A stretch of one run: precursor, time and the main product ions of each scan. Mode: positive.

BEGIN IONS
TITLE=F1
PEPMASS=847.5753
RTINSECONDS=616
845.539 100
353.262 96
813.475 94
347.218 79
813.529 75
523.320 61
587.475 61
759.537 60
348.227 56
565.288 56
532.176 52
123.038 51
524.329 51
687.519 51
167.043 49
583.262 48
685.507 46
177.130 45
415.210 45
569.305 45
352.290 43
470.196 43
END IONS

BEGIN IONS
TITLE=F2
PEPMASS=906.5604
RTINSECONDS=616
628.239 100
629.240 79
630.241 23
466.534 7
631.242 7
632.254 7
397.210 5
429.261 5
325.977 5
124.084 4
275.113 4
312.312 4
481.571 4
599.969 4
719.451 4
415.368 4
596.222 4
347.236 4
403.262 4
464.067 4
494.138 4
495.199 4
END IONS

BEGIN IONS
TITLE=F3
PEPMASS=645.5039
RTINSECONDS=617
643.468 100
273.169 97
199.104 80
294.202 72
515.944 72
240.109 70
411.302 70
620.746 70
599.043 69
643.358 69
213.064 66
460.306 66
109.099 63
248.975 63
431.912 63
242.198 62
475.359 61
165.125 59
171.114 59
317.195 59
376.285 59
386.272 59
END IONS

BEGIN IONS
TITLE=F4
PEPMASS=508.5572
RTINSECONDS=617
256.263 100
506.324 72
254.281 61
467.354 61
101.039 54
505.460 47
211.027 46
456.514 46
485.764 46
217.200 45
223.097 45
391.298 44
276.194 43
404.289 43
506.893 42
186.014 41
200.209 41
231.032 40
263.235 40
485.251 40
310.250 39
312.255 39
END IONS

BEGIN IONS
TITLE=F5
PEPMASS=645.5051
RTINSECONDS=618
643.344 100
388.186 91
144.094 89
177.154 86
269.295 86
643.273 86
109.099 84
205.159 84
227.947 84
443.306 84
219.140 82
155.104 81
244.141 79
339.180 77
351.114 77
582.418 77
188.068 75
226.944 75
357.162 75
384.264 75
568.402 75
121.100 72
END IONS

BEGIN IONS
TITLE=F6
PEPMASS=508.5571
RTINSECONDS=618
506.466 100
506.423 52
254.285 47
224.109 42
284.298 39
337.160 39
453.309 38
506.109 35
335.150 34
338.176 34
222.978 34
336.155 34
320.745 32
334.938 30
341.736 30
335.258 30
148.164 29
242.111 29
311.152 29
339.165 29
363.080 29
371.159 29
END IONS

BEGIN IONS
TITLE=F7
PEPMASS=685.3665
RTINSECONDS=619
683.347 100
427.108 53
429.104 39
683.432 22
225.109 20
682.419 13
681.402 12
347.179 11
430.109 11
357.048 10
159.079 10
177.090 10
160.118 9
676.231 9
683.797 9
294.144 9
534.390 9
311.289 9
511.250 9
601.285 9
367.225 8
537.251 8
END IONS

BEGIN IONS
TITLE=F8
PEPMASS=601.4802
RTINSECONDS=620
599.412 100
598.418 43
109.068 33
599.301 33
299.207 31
200.153 31
599.516 30
158.974 29
293.130 28
585.475 27
591.776 27
339.267 26
411.087 26
263.180 25
351.229 25
195.139 25
275.159 25
224.159 24
362.928 24
405.317 24
555.250 24
137.181 24
END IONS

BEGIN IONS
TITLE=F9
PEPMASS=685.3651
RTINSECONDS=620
683.349 100
429.102 44
427.117 30
430.112 24
683.419 20
347.179 16
428.114 14
175.146 13
612.358 13
115.056 13
265.120 13
111.078 12
410.127 12
509.561 11
612.304 11
650.556 11
408.211 11
231.013 11
283.028 11
285.144 11
239.163 11
470.230 11
END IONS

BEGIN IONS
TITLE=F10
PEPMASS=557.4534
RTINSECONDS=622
555.395 100
216.918 91
280.078 89
555.306 68
173.077 62
258.955 62
360.075 62
554.878 61
228.121 59
147.076 57
232.043 57
516.508 57
187.149 56
229.069 56
187.970 54
225.212 54
430.671 53
174.970 52
284.886 52
352.902 52
553.891 52
492.806 51
END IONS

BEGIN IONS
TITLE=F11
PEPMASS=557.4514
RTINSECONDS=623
554.875 100
133.084 61
336.130 57
255.282 55
554.372 55
228.109 54
521.555 54
330.860 52
241.131 50
520.301 50
268.890 49
93.067 48
189.022 48
324.366 47
267.283 46
353.078 46
451.704 45
553.869 44
555.385 44
206.018 43
469.997 43
133.057 42
END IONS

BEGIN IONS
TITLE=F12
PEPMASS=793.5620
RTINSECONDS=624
791.543 100
790.511 43
495.291 40
789.517 26
537.311 25
496.295 25
289.141 24
205.128 23
371.233 21
539.312 21
210.137 20
462.148 20
511.278 20
613.500 20
471.241 19
191.143 19
424.167 19
175.133 18
791.783 18
412.077 18
519.203 18
522.278 18
END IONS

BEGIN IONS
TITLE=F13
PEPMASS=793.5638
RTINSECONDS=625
791.523 100
495.287 42
539.317 30
523.330 25
540.324 24
302.115 23
789.514 22
537.296 21
778.499 21
790.519 21
401.209 20
185.048 20
136.962 19
438.150 19
627.455 18
453.253 18
219.176 18
438.229 18
520.573 18
275.205 17
572.784 17
135.117 17
END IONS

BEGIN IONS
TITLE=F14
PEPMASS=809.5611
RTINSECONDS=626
679.402 100
495.290 33
707.438 29
677.384 20
289.213 20
680.403 19
646.512 17
788.599 16
681.418 15
645.510 14
721.441 13
807.533 12
339.288 12
497.305 12
476.265 11
301.082 11
373.106 10
639.424 10
792.525 10
708.442 10
425.173 9
709.449 9
END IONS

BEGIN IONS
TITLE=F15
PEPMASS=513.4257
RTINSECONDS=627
510.552 100
282.313 45
510.840 41
238.070 35
511.566 33
470.353 26
376.018 25
175.138 24
161.129 22
254.278 22
231.097 21
247.103 21
351.207 21
476.803 21
172.094 20
226.258 20
509.561 18
511.417 18
215.785 18
242.941 18
414.265 18
453.796 18
END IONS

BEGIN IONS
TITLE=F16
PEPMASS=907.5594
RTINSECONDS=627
628.237 100
629.234 55
630.235 30
631.236 13
602.221 10
596.222 10
905.559 10
839.499 9
631.284 8
354.006 8
672.344 8
226.950 8
51.949 7
489.260 7
858.534 7
523.182 7
559.323 7
584.239 7
478.161 6
557.235 6
448.364 6
311.260 6
END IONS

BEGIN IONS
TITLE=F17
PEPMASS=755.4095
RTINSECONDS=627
499.148 100
753.392 81
497.146 54
500.151 32
753.560 25
321.166 22
498.148 21
417.223 20
418.214 16
238.114 15
751.523 13
249.146 12
229.120 12
577.402 12
673.469 11
299.141 11
137.123 11
191.104 11
357.267 11
747.774 11
122.068 10
233.117 10
END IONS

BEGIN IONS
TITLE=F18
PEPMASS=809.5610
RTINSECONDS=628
721.448 100
722.455 49
497.307 49
679.400 43
569.332 35
792.539 27
371.166 25
301.087 25
570.328 22
723.451 22
680.429 22
625.389 22
791.515 22
807.518 21
315.101 21
498.316 19
495.291 19
707.424 19
185.041 18
788.617 18
789.595 17
645.489 17
END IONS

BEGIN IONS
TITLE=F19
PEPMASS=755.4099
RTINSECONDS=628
753.387 100
499.151 54
497.153 49
500.150 15
753.554 15
293.171 13
237.113 12
249.145 11
418.226 11
498.156 11
591.488 10
294.173 10
321.165 10
578.399 10
129.072 9
577.412 9
125.065 9
513.324 8
250.160 8
262.218 8
275.158 8
533.364 7
END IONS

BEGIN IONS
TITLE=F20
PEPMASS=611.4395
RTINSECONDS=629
609.434 100
145.105 89
197.130 89
567.414 84
608.881 74
513.349 70
590.702 67
293.181 66
244.125 65
220.128 64
223.142 62
301.220 61
441.304 61
133.100 60
165.135 60
181.103 60
199.112 60
337.075 60
91.056 59
174.154 59
239.233 59
176.148 58
END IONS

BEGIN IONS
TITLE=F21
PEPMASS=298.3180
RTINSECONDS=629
163.146 100
265.254 61
273.188 54
97.065 45
98.098 44
112.119 42
267.055 41
153.068 40
234.940 37
153.129 37
109.100 36
186.896 36
210.197 36
246.153 36
248.243 36
262.257 36
149.136 33
189.164 32
285.191 32
296.295 32
217.886 31
247.256 29
END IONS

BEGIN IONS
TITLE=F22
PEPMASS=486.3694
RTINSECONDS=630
208.057 100
431.272 21
484.351 21
319.147 19
484.483 15
359.844 14
172.117 13
436.763 12
210.065 11
154.052 11
187.163 11
202.057 11
216.924 11
448.343 11
483.263 10
441.296 10
112.942 10
143.025 9
376.217 9
157.065 9
226.944 9
243.140 8
END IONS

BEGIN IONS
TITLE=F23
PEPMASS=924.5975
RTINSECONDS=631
922.011 100
923.006 30
644.250 22
921.580 20
642.252 18
655.316 15
643.253 14
920.630 11
789.983 11
495.295 10
921.477 10
922.522 10
212.037 10
793.556 10
646.237 10
299.933 9
920.541 9
658.351 8
591.264 8
656.339 8
527.196 8
226.951 7
END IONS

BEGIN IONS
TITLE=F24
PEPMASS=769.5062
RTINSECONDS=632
765.543 100
493.272 92
766.546 74
767.551 44
517.275 36
589.490 24
362.926 23
590.481 22
518.282 20
497.310 19
494.281 18
226.950 18
260.230 16
510.309 16
339.289 15
750.589 14
309.238 14
566.885 14
589.540 13
135.124 13
634.875 12
147.114 12
END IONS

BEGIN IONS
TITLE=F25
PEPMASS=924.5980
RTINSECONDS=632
922.010 100
922.998 16
644.263 16
789.982 15
643.258 14
655.326 12
671.364 8
761.520 8
762.513 7
922.559 7
642.254 7
647.231 7
671.252 7
793.547 6
455.977 6
358.095 5
677.968 5
184.894 5
922.475 5
489.251 5
90.976 5
339.187 5
END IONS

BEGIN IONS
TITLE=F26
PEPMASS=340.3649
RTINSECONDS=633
338.336 100
87.979 40
149.132 33
276.104 30
299.316 27
298.312 26
129.987 25
270.265 24
END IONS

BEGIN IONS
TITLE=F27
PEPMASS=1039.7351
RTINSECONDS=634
783.461 100
784.479 71
236.138 64
158.961 51
702.865 49
1037.658 44
109.103 43
226.947 43
159.122 40
170.113 40
872.637 39
95.084 38
104.995 38
163.110 36
209.135 36
397.181 36
970.779 36
176.119 36
232.956 35
301.132 34
838.831 34
94.072 34
END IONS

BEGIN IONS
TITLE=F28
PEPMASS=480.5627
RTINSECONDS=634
437.332 100
441.293 63
478.287 46
415.343 43
204.953 42
229.268 40
402.306 37
432.275 37
451.530 37
478.452 34
201.043 32
478.531 31
212.103 31
110.971 30
256.294 29
444.303 29
209.082 28
133.142 27
213.067 27
320.855 27
421.077 27
438.344 27
END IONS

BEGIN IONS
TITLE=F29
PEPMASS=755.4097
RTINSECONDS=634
753.388 100
499.147 47
497.147 39
498.153 16
500.149 13
295.150 9
237.107 8
261.220 7
591.496 7
313.274 6
735.551 5
753.557 5
314.277 5
417.230 5
238.110 4
752.542 4
578.399 4
711.410 4
574.496 4
137.137 4
239.241 3
257.145 3
END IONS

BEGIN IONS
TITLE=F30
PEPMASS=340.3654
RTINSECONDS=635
218.839 100
322.268 89
213.162 81
171.119 74
161.134 72
241.071 70
338.176 68
301.144 66
338.343 60
END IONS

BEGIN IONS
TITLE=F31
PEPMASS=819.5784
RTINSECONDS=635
755.391 100
817.541 77
313.269 70
815.569 66
817.625 44
754.377 42
362.939 39
753.398 38
816.529 37
141.108 36
347.219 36
456.215 36
775.548 36
816.069 36
461.305 35
192.974 34
497.151 34
327.293 32
175.106 32
331.080 32
510.550 32
441.292 31
END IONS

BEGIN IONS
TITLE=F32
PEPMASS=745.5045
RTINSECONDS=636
311.257 100
491.264 94
384.115 82
743.573 82
495.286 80
492.282 78
239.169 67
496.293 67
391.274 66
377.965 65
257.142 63
493.272 63
743.389 61
558.918 59
195.117 58
366.203 58
494.348 57
709.381 57
226.947 55
293.206 55
471.283 55
187.100 54
END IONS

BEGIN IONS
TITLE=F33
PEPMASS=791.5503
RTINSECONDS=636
497.302 100
495.295 80
523.328 63
789.490 55
496.293 51
537.302 50
538.300 43
319.220 43
776.597 39
294.935 37
511.202 35
413.260 32
630.498 31
787.547 31
301.121 30
373.286 30
633.501 30
149.093 29
163.138 29
591.267 29
416.146 29
787.039 29
END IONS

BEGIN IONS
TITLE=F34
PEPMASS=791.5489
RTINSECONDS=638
789.509 100
497.305 85
495.292 79
317.205 49
319.223 48
523.321 47
313.273 44
229.141 42
731.558 37
163.153 35
496.293 32
509.274 29
147.112 29
450.993 29
509.309 28
535.342 28
224.129 27
291.191 27
318.300 27
103.073 26
375.240 25
566.258 25
END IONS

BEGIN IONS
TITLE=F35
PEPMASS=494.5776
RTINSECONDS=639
158.963 100
226.951 80
318.780 58
485.358 57
349.121 52
454.805 51
365.278 48
314.128 47
141.127 46
179.065 45
491.397 44
203.128 43
306.179 43
340.184 43
253.073 42
465.666 42
270.327 41
356.030 41
488.076 41
451.357 40
455.357 40
294.177 39
END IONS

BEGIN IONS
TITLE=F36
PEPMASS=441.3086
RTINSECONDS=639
406.219 100
372.164 96
306.892 94
439.505 93
121.109 79
226.949 74
249.112 68
399.325 68
439.333 68
190.167 65
238.895 65
253.270 65
71.031 60
371.171 60
439.208 57
187.146 56
235.902 54
260.892 53
271.110 53
271.241 53
438.241 53
174.094 51
END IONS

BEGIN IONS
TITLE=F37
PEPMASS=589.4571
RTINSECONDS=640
587.423 100
142.060 86
587.370 70
293.966 52
585.740 52
262.218 49
318.194 47
164.136 47
97.077 46
127.115 46
261.220 46
201.159 45
141.054 44
195.103 43
145.100 42
413.151 42
320.857 41
147.078 39
316.227 39
337.283 38
405.694 37
456.134 37
END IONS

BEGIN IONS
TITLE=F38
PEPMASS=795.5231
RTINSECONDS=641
793.545 100
519.293 77
517.274 66
791.526 60
681.414 56
792.525 46
511.288 40
520.292 30
497.308 28
335.256 25
518.286 24
776.590 22
667.395 21
682.429 21
261.218 20
367.216 20
539.310 19
339.282 19
524.357 19
512.286 18
499.298 15
519.350 14
END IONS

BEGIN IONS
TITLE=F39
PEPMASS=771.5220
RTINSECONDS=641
769.408 100
493.283 76
519.290 52
513.160 51
226.949 50
768.525 44
507.286 42
520.293 42
767.409 39
768.414 39
494.285 37
589.471 34
611.477 34
498.898 33
309.240 30
769.496 30
161.094 29
430.912 28
755.503 28
314.280 27
387.261 27
115.846 27
END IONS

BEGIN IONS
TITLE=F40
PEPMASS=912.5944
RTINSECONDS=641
631.222 100
630.233 79
657.339 50
632.231 42
629.229 40
908.530 37
910.539 32
602.242 32
909.524 32
347.098 26
658.349 23
495.294 22
526.223 19
603.221 18
604.234 18
910.636 18
601.228 17
772.492 17
188.079 16
909.642 16
749.521 16
405.177 15
END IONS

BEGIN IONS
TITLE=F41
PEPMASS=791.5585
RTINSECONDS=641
517.274 100
519.289 69
523.323 47
511.288 32
335.253 31
758.040 31
789.519 31
788.476 27
524.334 26
776.583 25
497.306 23
498.315 23
518.278 23
367.213 21
243.081 20
249.914 20
507.161 20
259.214 19
495.295 19
242.194 18
253.260 18
264.790 18
END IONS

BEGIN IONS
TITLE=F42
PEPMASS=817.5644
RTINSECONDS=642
537.300 100
814.568 96
729.520 87
521.305 68
730.528 58
523.324 49
815.552 46
535.290 29
319.217 27
405.286 24
731.536 24
755.399 24
431.196 24
219.055 23
252.792 23
261.218 23
446.147 23
465.272 21
498.140 21
339.262 21
493.407 21
714.585 21
END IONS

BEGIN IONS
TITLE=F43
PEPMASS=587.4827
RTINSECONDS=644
335.254 100
215.180 56
569.455 51
495.419 50
231.175 46
337.275 46
584.424 41
467.412 40
133.100 37
147.118 36
310.241 36
463.325 34
309.242 32
571.071 31
352.252 30
311.255 29
554.885 29
144.089 29
146.109 29
167.107 29
220.214 29
585.454 29
END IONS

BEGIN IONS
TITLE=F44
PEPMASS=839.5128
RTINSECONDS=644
771.504 100
772.505 63
493.276 16
773.511 16
835.560 12
494.273 11
309.241 9
837.555 8
794.498 7
226.947 7
471.286 7
836.609 7
259.077 6
707.433 5
774.518 5
709.433 5
793.472 5
553.294 5
396.115 5
836.540 5
708.444 5
617.507 5
END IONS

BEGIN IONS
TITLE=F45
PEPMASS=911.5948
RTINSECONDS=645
629.230 100
657.344 67
630.229 60
631.226 49
908.532 49
909.533 44
628.247 33
907.524 31
909.646 24
494.564 22
658.342 21
632.223 21
601.225 20
602.241 18
771.496 15
772.502 15
177.090 14
773.513 13
526.207 13
572.251 13
604.221 13
272.199 12
END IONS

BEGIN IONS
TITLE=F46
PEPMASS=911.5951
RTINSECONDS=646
629.228 100
908.526 81
630.231 68
907.527 61
657.343 43
909.527 40
631.229 34
601.225 27
909.645 25
632.236 22
628.237 21
658.352 20
602.230 14
771.490 12
603.229 12
585.208 10
772.502 10
494.563 9
773.482 9
495.298 9
397.709 8
749.522 8
END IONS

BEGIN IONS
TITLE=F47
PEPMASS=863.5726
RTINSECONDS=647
347.216 100
539.317 48
687.514 28
521.341 21
792.496 20
688.516 19
861.552 18
270.992 16
348.221 16
579.273 16
794.551 16
346.316 15
174.068 15
138.059 14
793.549 14
817.569 13
827.489 13
831.042 13
441.299 13
146.133 13
534.381 13
703.457 12
END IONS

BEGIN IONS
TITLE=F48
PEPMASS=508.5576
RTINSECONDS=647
505.411 100
256.262 91
284.301 74
505.328 74
506.324 71
228.031 67
372.169 52
506.458 52
362.182 49
226.942 44
506.511 44
200.161 42
258.212 40
346.788 39
139.017 35
385.196 34
506.386 34
229.075 33
311.253 33
371.332 33
469.385 33
506.740 32
END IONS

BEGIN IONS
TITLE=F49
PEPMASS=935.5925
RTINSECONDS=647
659.355 100
405.133 31
681.358 30
773.501 28
858.517 28
771.510 26
274.018 25
478.030 25
509.292 25
537.223 24
657.347 24
797.527 23
863.562 23
133.105 22
313.286 22
384.150 22
460.028 22
299.179 22
357.079 22
621.444 22
825.818 22
527.255 21
END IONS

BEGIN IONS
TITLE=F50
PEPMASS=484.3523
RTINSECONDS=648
206.041 100
481.550 25
482.476 17
441.298 15
442.299 15
482.555 14
482.263 10
226.950 8
196.995 7
209.062 7
481.255 7
101.085 7
169.099 7
208.047 7
229.042 7
247.059 7
207.046 6
227.196 6
229.268 6
151.068 6
328.359 6
424.457 6
END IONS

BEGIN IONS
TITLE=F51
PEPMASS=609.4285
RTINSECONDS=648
607.415 100
317.205 29
606.413 25
315.194 22
318.208 22
287.178 20
336.929 19
251.177 16
423.801 16
275.208 15
360.865 15
549.432 15
169.102 15
325.244 15
331.243 15
339.249 15
511.382 15
391.290 14
605.934 14
362.913 14
368.053 14
502.225 14
END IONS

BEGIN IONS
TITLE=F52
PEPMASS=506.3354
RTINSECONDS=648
284.293 100
504.513 55
232.215 52
331.410 52
371.162 52
252.080 51
349.289 51
158.107 50
429.326 49
339.154 48
243.118 46
270.311 46
111.110 43
439.146 43
227.049 42
504.311 42
256.265 41
465.520 39
465.984 39
275.162 38
315.233 38
439.221 38
END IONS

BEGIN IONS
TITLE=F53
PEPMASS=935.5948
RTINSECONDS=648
659.362 100
661.369 63
865.501 48
774.526 48
494.557 40
497.309 38
679.321 38
655.331 36
601.396 35
467.399 34
105.073 34
680.319 34
188.112 33
657.326 32
933.624 32
423.200 32
656.352 32
681.334 32
771.502 31
294.956 30
466.543 30
525.310 30
END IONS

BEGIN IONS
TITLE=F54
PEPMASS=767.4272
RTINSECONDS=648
513.163 100
493.274 72
511.163 70
765.526 53
226.951 37
309.169 31
687.487 30
723.386 28
566.891 28
339.286 26
251.124 25
725.372 25
519.283 23
469.145 20
495.288 20
589.484 20
510.280 19
498.899 19
263.167 18
512.172 18
688.476 18
135.117 18
END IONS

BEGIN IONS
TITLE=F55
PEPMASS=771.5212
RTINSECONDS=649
769.403 100
768.403 58
513.162 49
519.291 36
767.418 32
769.934 28
339.291 28
493.279 26
226.949 26
494.164 26
589.483 25
767.251 24
473.063 23
566.885 23
498.894 22
769.554 22
146.018 22
387.261 22
388.174 21
591.486 21
512.149 20
608.503 19
END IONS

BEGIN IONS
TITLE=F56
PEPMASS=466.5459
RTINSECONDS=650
242.284 100
199.981 81
463.777 81
169.174 80
196.099 67
463.292 67
464.421 67
429.321 60
296.325 59
302.821 59
149.115 57
390.160 56
452.376 56
191.140 54
243.287 51
429.391 51
464.250 51
463.406 49
END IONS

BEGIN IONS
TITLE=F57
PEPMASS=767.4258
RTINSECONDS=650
765.541 100
493.276 67
513.164 63
226.950 51
764.524 51
511.162 42
509.152 39
251.120 36
362.925 32
765.395 32
467.134 29
494.288 29
333.170 26
336.220 26
589.467 26
353.201 25
109.072 25
517.279 24
633.602 23
736.000 23
431.239 23
433.206 22
END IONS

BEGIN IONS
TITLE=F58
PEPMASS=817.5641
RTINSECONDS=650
802.616 100
815.511 90
523.315 86
496.398 58
729.543 54
815.567 51
730.520 47
243.944 38
539.318 38
781.539 37
448.680 34
487.276 34
226.956 30
514.412 30
395.248 29
341.091 29
781.027 29
137.130 28
578.480 28
757.557 28
698.966 27
543.917 26
END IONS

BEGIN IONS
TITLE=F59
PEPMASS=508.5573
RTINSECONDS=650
506.462 100
256.265 97
326.339 89
505.402 78
505.803 68
284.296 66
461.236 64
475.296 64
505.700 64
257.266 60
471.378 59
369.164 58
474.299 56
450.368 55
505.240 55
272.941 54
302.928 54
441.303 54
165.083 53
382.198 51
258.279 49
373.229 49
END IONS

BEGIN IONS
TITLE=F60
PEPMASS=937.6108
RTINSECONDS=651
657.345 100
935.564 65
798.516 53
658.353 41
797.516 41
683.372 40
776.533 28
521.431 23
775.537 19
491.331 18
800.536 18
495.568 18
146.117 17
200.155 16
684.359 16
185.043 16
226.953 16
358.152 16
576.205 16
619.258 16
857.992 15
117.070 15
END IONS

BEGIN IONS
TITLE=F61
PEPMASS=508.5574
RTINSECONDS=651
256.263 100
492.550 71
284.294 57
326.343 48
213.145 45
370.152 42
340.346 41
358.770 41
254.287 39
176.077 37
271.074 37
186.981 37
256.756 37
291.273 37
317.250 37
191.159 36
505.511 36
339.146 35
244.850 34
284.325 34
328.294 34
289.249 31
END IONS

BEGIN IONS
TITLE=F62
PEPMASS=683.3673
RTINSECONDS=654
429.107 100
225.107 58
430.107 37
411.100 32
681.378 32
427.108 30
611.297 26
209.085 24
679.483 23
347.327 23
306.862 22
531.366 22
632.040 21
387.198 21
360.256 21
265.140 20
403.924 20
667.332 20
323.727 19
559.285 19
235.163 19
236.174 19
END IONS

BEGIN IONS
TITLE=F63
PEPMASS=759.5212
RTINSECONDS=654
493.277 100
309.236 40
507.288 39
323.251 29
494.284 29
757.043 28
757.381 23
757.502 22
756.532 22
485.113 21
175.098 20
756.391 20
185.039 18
430.114 18
495.281 18
201.080 18
375.227 18
478.164 18
186.119 17
713.961 17
305.128 16
663.374 16
END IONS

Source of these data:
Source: Cyanobacteria
Mass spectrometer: maXis
Preparation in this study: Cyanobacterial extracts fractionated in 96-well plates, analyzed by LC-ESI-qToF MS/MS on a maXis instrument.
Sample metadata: method: LC-ESI-qToF MS/MS, maXis
Project: Cyanobacteria
